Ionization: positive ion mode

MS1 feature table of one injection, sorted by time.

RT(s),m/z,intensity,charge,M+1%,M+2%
890,579.566,1.0e1,-,-,-
890,507.271,2.6e1,-,-,-
891,241.891,3.4e1,-,-,-
891,540.544,2.2e1,-,-,-
891,578.566,1.9e1,-,-,-
891,506.482,1.8e1,-,-,-
892,286.916,2.0e1,-,-,-
892,101.011,1.6e1,-,-,-
892,311.264,1.5e1,-,-,-
892,182.197,1.2e1,-,-,-
892,550.542,2.1e1,-,-,-
892,512.526,1.6e1,-,-,-
892,595.626,8.2e0,-,-,-
892,464.437,8.1e0,-,-,-
892,341.901,6.1e0,-,-,-
893,256.924,1.7e1,-,-,-
893,125.971,1.2e1,-,-,-
893,443.351,1.0e1,-,-,-
894,634.628,1.8e1,-,-,-
894,224.997,1.7e1,-,-,-
894,590.566,1.6e1,-,-,-
894,507.484,1.4e1,-,-,-
894,454.452,1.3e1,-,-,-
894,109.522,1.0e1,-,-,-
894,576.547,2.4e1,-,-,-
894,526.537,1.8e1,-,-,-
894,593.578,9.1e0,-,-,-
895,286.922,3.0e1,-,-,-
895,138.982,1.7e1,-,-,-
895,500.527,1.2e1,-,-,-
895,103.961,9.1e0,-,-,-
895,124.962,6.1e0,-,-,-
896,494.471,2.1e1,-,-,-
896,532.506,1.9e1,-,-,-
896,156.994,1.9e1,-,-,-
896,518.482,1.5e1,-,-,-
896,125.976,1.2e1,-,-,-
896,137.966,1.9e1,-,-,-
896,596.606,1.9e1,-,-,-
896,314.278,1.5e1,-,-,-
896,354.932,1.1e1,-,-,-
896,573.526,7.1e0,-,-,-
897,186.988,4.9e1,-,-,-
897,145.958,3.8e1,-,-,-
897,636.657,2.1e1,-,-,-
897,605.585,1.2e1,-,-,-
898,241.892,4.3e1,-,-,-
898,113.968,3.0e1,-,-,-
898,550.528,2.1e1,-,-,-
898,498.500,1.3e1,-,-,-
898,678.670,1.2e1,-,-,-
898,639.150,1.2e1,-,-,-
898,102.511,1.1e1,-,-,-
898,467.435,7.1e0,-,-,-
898,142.997,3.2e1,-,-,-
898,578.563,2.2e1,-,-,-
898,484.484,1.5e1,-,-,-
898,633.620,1.4e1,-,-,-
899,482.474,2.5e1,-,-,-
899,520.491,2.3e1,-,-,-
899,472.482,1.1e1,-,-,-
899,284.917,4.3e1,-,-,-
899,145.962,3.8e1,-,-,-
899,482.465,2.9e1,-,-,-
899,496.491,2.9e1,-,-,-
900,506.475,1.9e1,-,-,-
900,649.652,1.2e1,-,-,-
900,688.671,1.1e1,-,-,-
900,621.612,1.1e1,-,-,-
900,224.990,1.9e1,-,-,-
900,480.455,1.8e1,-,-,-
900,626.585,1.3e1,-,-,-
900,110.969,1.1e1,-,-,-
901,115.970,4.4e1,-,-,-
901,664.679,1.3e1,-,-,-
901,544.492,1.3e1,-,-,-
901,538.542,2.3e1,-,-,-
901,567.587,1.4e1,-,-,-
901,207.024,1.1e1,-,-,-
902,156.995,1.9e1,-,-,-
902,632.611,1.8e1,-,-,-
902,506.466,1.7e1,-,-,-
902,285.917,1.5e1,-,-,-
902,443.330,9.1e0,-,-,-
902,138.979,3.3e1,-,-,-
902,647.636,1.2e1,-,-,-
903,594.589,2.7e1,-,-,-
903,526.539,2.0e1,-,-,-
903,302.905,1.7e1,-,-,-
903,178.998,1.6e1,-,-,-
903,621.626,1.4e1,-,-,-
903,111.831,8.1e0,-,-,-
903,245.887,4.2e1,-,-,-
903,660.646,1.8e1,-,-,-
903,101.963,1.1e1,-,-,-
903,105.958,7.1e0,-,-,-
904,508.496,2.8e1,-,-,-
904,578.569,2.4e1,-,-,-
904,618.598,2.0e1,-,-,-
904,630.586,1.9e1,-,-,-
904,672.643,1.4e1,-,-,-
904,495.480,1.3e1,-,-,-
904,111.280,1.1e1,-,-,-
904,146.982,3.1e1,-,-,-
904,534.515,2.7e1,-,-,-
904,537.521,1.6e1,-,-,-
904,482.485,1.6e1,-,-,-
904,927.249,1.4e1,-,-,-
904,521.486,1.3e1,-,-,-
905,144.987,4.9e1,-,-,-
905,101.511,4.6e1,-,-,-
905,142.992,3.5e1,-,-,-
905,592.584,2.3e1,-,-,-
905,124.971,1.1e1,-,-,-
905,536.529,3.3e1,-,-,-
905,100.963,2.1e1,-,-,-
905,182.197,1.2e1,-,-,-
905,149.024,9.1e0,-,-,-
906,624.647,2.3e1,-,-,-
906,110.522,1.4e1,-,-,-
906,102.512,1.3e1,-,-,-
906,109.523,1.2e1,-,-,-
906,391.278,9.1e0,-,-,-
906,696.657,8.1e0,-,-,-
906,169.986,6.8e0,-,-,-
906,550.539,3.5e1,-,-,-
906,154.976,2.6e1,-,-,-
906,183.969,2.2e1,-,-,-
906,185.995,2.1e1,-,-,-
906,535.505,1.7e1,-,-,-
906,172.991,1.2e1,-,-,-
907,566.575,2.5e1,-,-,-
907,715.218,1.7e1,-,-,-
907,101.010,3.5e1,-,-,-
907,114.020,2.7e1,-,-,-
907,564.561,2.4e1,-,-,-
907,113.520,1.6e1,-,-,-
907,493.454,8.1e0,-,-,-
908,564.553,3.3e1,-,-,-
908,140.961,1.7e1,-,-,-
908,354.935,1.4e1,-,-,-
908,527.544,1.2e1,-,-,-
908,163.993,1.1e1,-,-,-
908,496.496,2.7e1,1,53,-
908,507.271,2.4e1,-,-,-
908,178.993,1.5e1,-,-,-
908,112.974,1.2e1,-,-,-
909,453.791,3.6e1,-,-,-
909,244.891,1.7e1,-,-,-
909,572.516,1.7e1,-,-,-
909,684.625,7.1e0,-,-,-
909,550.547,3.2e1,-,-,-
909,534.505,2.9e1,-,-,-
909,634.625,2.4e1,-,-,-
909,111.282,1.2e1,-,-,-
910,101.013,3.7e1,-,-,-
910,590.571,3.2e1,1,45,-
910,624.631,2.2e1,-,-,-
910,167.991,2.0e1,-,-,-
910,523.505,1.9e1,-,-,-
910,102.130,1.6e1,-,-,-
910,525.522,1.6e1,-,-,-
910,188.978,1.1e1,-,-,-
910,241.891,4.3e1,-,-,-
910,560.523,2.2e1,-,-,-
910,646.623,2.2e1,-,-,-
910,300.899,1.4e1,-,-,-
911,536.517,4.7e1,-,-,-
911,313.912,3.1e1,-,-,-
911,137.971,2.4e1,-,-,-
911,602.578,1.7e1,-,-,-
911,513.515,1.0e1,-,-,-
911,481.472,8.1e0,-,-,-
911,145.962,4.8e1,-,-,-
911,165.995,4.6e1,-,-,-
911,508.492,3.0e1,-,-,-
911,313.274,2.4e1,-,-,-
911,565.562,1.7e1,-,-,-
912,494.811,2.8e1,-,-,-
912,625.665,7.3e0,-,-,-
912,286.911,2.5e1,-,-,-
912,511.515,1.8e1,-,-,-
912,110.522,1.3e1,-,-,-
912,282.919,1.3e1,-,-,-
912,287.903,1.1e1,-,-,-
913,156.998,2.5e1,-,-,-
913,100.959,2.1e1,-,-,-
913,644.621,1.9e1,-,-,-
913,621.619,1.6e1,-,-,-
913,554.568,2.7e1,-,-,-
913,652.659,2.0e1,-,-,-
913,591.568,2.0e1,-,-,-
913,182.194,1.0e1,-,-,-
913,288.897,7.1e0,-,-,-
914,245.881,3.4e1,-,-,-
914,594.609,3.3e1,-,-,-
914,102.133,1.7e1,-,-,-
914,607.603,1.7e1,-,-,-
914,537.523,1.7e1,-,-,-
915,530.476,1.4e1,-,-,-
915,714.692,7.1e0,-,-,-
915,524.521,4.4e1,-,-,-
915,566.567,3.7e1,-,-,-
915,620.609,3.5e1,-,-,-
915,338.355,2.3e1,-,-,-
915,630.611,2.1e1,-,-,-
915,567.584,1.5e1,-,-,-
915,507.472,1.2e1,-,-,-
916,576.555,3.3e1,1,54,-
916,522.525,2.7e1,-,-,-
916,117.965,2.4e1,-,-,-
916,542.560,1.6e1,-,-,-
916,103.955,1.4e1,-,-,-
916,677.675,1.2e1,-,-,-
916,486.498,1.2e1,-,-,-
916,590.569,2.7e1,-,-,-
916,256.923,2.2e1,-,-,-
916,602.555,2.2e1,-,-,-
916,100.964,1.7e1,-,-,-
916,101.972,1.1e1,-,-,-
917,138.980,3.9e1,-,-,-
917,520.487,2.3e1,-,-,-
917,546.514,2.2e1,-,-,-
917,647.639,1.5e1,-,-,-
917,507.277,1.3e1,-,-,-
917,186.984,5.0e1,-,-,-
917,284.916,4.7e1,-,-,-
917,594.595,3.5e1,-,-,-
917,632.607,2.6e1,-,-,-
917,674.672,1.6e1,-,-,-
917,631.603,1.6e1,-,-,-
917,617.587,1.6e1,-,-,-
917,468.454,1.5e1,-,-,-
917,246.879,1.2e1,-,-,-
917,102.510,1.2e1,-,-,-
917,170.101,8.7e0,-,-,-
918,102.129,1.9e1,-,-,-
918,494.471,1.9e1,-,-,-
918,563.549,1.6e1,-,-,-
918,550.533,4.7e1,-,-,-
918,313.917,3.1e1,-,-,-
918,568.582,2.9e1,-,-,-
918,137.972,2.1e1,-,-,-
918,167.993,2.0e1,-,-,-
918,605.584,1.8e1,-,-,-
918,124.962,1.3e1,-,-,-
919,608.617,3.1e1,-,-,-
919,539.530,2.1e1,-,-,-
919,593.586,2.1e1,-,-,-
919,224.992,1.6e1,-,-,-
919,182.196,1.4e1,-,-,-
919,635.638,2.0e1,-,-,-
919,125.977,1.3e1,-,-,-
920,241.892,3.7e1,-,-,-
920,512.520,3.2e1,-,-,-
920,660.656,2.6e1,-,-,-
920,518.470,2.1e1,-,-,-
920,532.482,2.0e1,-,-,-
920,570.469,1.0e1,-,-,-
920,696.696,7.1e0,-,-,-
920,574.532,3.3e1,-,-,-
920,498.509,2.6e1,-,-,-
920,652.685,1.6e1,-,-,-
920,927.235,1.3e1,-,-,-
921,554.562,3.9e1,-,-,-
921,676.682,1.9e1,-,-,-
921,617.619,9.1e0,-,-,-
921,113.970,4.7e1,-,-,-
921,592.584,4.5e1,-,-,-
921,522.502,3.9e1,-,-,-
921,520.498,3.3e1,-,-,-
921,661.667,1.5e1,-,-,-
922,522.509,3.5e1,-,-,-
922,694.618,1.4e1,-,-,-
922,171.158,8.3e0,-,-,-
922,146.985,3.8e1,-,-,-
922,183.966,1.4e1,-,-,-
923,566.566,4.2e1,-,-,-
923,560.528,3.0e1,-,-,-
923,539.541,2.3e1,-,-,-
923,577.559,2.1e1,-,-,-
923,553.554,2.0e1,-,-,-
923,658.629,1.9e1,-,-,-
923,524.514,4.2e1,-,-,-
923,590.571,4.1e1,-,-,-
923,555.582,1.9e1,-,-,-
923,690.699,1.3e1,-,-,-
923,451.795,9.3e0,-,-,-
924,563.544,2.2e1,-,-,-
924,589.547,1.6e1,-,-,-
924,354.950,1.3e1,-,-,-
924,568.588,3.6e1,-,-,-
924,114.018,2.5e1,-,-,-
924,112.978,9.1e0,-,-,-
925,650.653,2.6e1,-,-,-
925,274.910,9.1e0,-,-,-
925,616.583,2.1e1,-,-,-
925,480.458,1.7e1,-,-,-
925,533.494,1.2e1,-,-,-
925,493.460,1.1e1,-,-,-
926,648.650,3.9e1,-,-,-
926,453.789,3.0e1,-,-,-
926,662.672,2.2e1,-,-,-
926,660.636,2.2e1,-,-,-
926,100.962,2.1e1,-,-,-
926,562.533,4.4e1,-,-,-
926,534.514,3.4e1,-,-,-
926,632.629,3.4e1,-,-,-
926,494.477,3.3e1,-,-,-
926,504.474,1.3e1,-,-,-
926,354.936,1.3e1,-,-,-
926,149.029,1.1e1,-,-,-
926,110.522,1.0e1,-,-,-
927,638.670,2.9e1,-,-,-
927,535.514,2.2e1,-,-,-
927,500.527,1.5e1,-,-,-
927,105.962,1.1e1,-,-,-
927,163.996,9.0e0,-,-,-
927,508.484,2.9e1,-,-,-
927,658.621,2.4e1,-,-,-
927,482.475,2.4e1,-,-,-
927,649.653,2.1e1,-,-,-
928,508.493,3.3e1,-,-,-
928,606.598,3.3e1,-,-,-
928,581.600,2.1e1,-,-,-
928,102.128,2.1e1,-,-,-
928,302.907,1.6e1,-,-,-
928,102.093,1.5e1,-,-,-
928,273.165,1.1e1,-,-,-
928,714.685,9.1e0,-,-,-
928,552.548,4.6e1,-,-,-
928,633.623,1.8e1,-,-,-
929,618.597,3.6e1,-,-,-
929,241.895,3.2e1,-,-,-
929,601.573,1.5e1,-,-,-
930,650.667,3.4e1,-,-,-
930,140.963,2.6e1,-,-,-
930,716.186,1.3e1,-,-,-
930,564.552,4.8e1,1,48,-
930,165.998,3.5e1,-,-,-
930,520.496,3.0e1,-,-,-
930,715.211,2.1e1,-,-,-
930,528.544,1.9e1,-,-,-
930,625.654,1.5e1,-,-,-
930,201.018,1.2e1,-,-,-
930,571.485,9.1e0,-,-,-
931,186.986,4.7e1,-,-,-
931,630.606,3.1e1,-,-,-
931,453.790,3.0e1,-,-,-
931,635.632,2.6e1,-,-,-
931,688.678,2.2e1,-,-,-
931,484.488,2.2e1,-,-,-
931,518.477,1.8e1,-,-,-
931,472.487,1.7e1,-,-,-
931,182.193,1.3e1,-,-,-
931,588.555,3.7e1,-,-,-
931,284.921,2.8e1,-,-,-
931,167.988,2.0e1,-,-,-
931,109.522,1.4e1,-,-,-
931,615.588,1.2e1,-,-,-
931,101.967,9.8e0,-,-,-
932,560.527,3.1e1,-,-,-
932,527.542,1.6e1,-,-,-
932,584.614,1.5e1,-,-,-
932,157.082,1.2e1,-,-,-
932,138.982,3.4e1,-,-,-
932,510.521,3.4e1,-,-,-
932,644.621,3.1e1,-,-,-
932,512.513,2.6e1,-,-,-
932,103.960,2.5e1,-,-,-
932,658.642,2.4e1,-,-,-
932,649.649,1.9e1,-,-,-
932,541.551,1.8e1,-,-,-
932,185.991,1.7e1,-,-,-
932,689.684,1.1e1,-,-,-
933,593.586,2.7e1,-,-,-
933,623.630,2.4e1,-,-,-
933,662.673,3.6e1,-,-,-
933,537.517,2.3e1,-,-,-
933,549.531,2.0e1,-,-,-
933,732.743,7.1e0,-,-,-
934,592.580,4.4e1,-,-,-
934,520.505,2.6e1,-,-,-
934,102.130,2.0e1,-,-,-
934,542.575,1.6e1,-,-,-
934,136.023,1.4e1,-,-,-
934,535.505,1.8e1,-,-,-
934,653.630,1.7e1,-,-,-
935,606.608,5.0e1,-,-,-
935,638.654,2.9e1,-,-,-
935,632.607,2.6e1,-,-,-
935,183.967,2.4e1,-,-,-
935,621.613,2.3e1,-,-,-
935,589.562,1.7e1,-,-,-
935,295.893,7.1e0,-,-,-
935,610.637,3.5e1,-,-,-
935,652.681,3.1e1,-,-,-
935,563.541,2.9e1,-,-,-
935,494.485,2.8e1,-,-,-
935,101.010,2.4e1,-,-,-
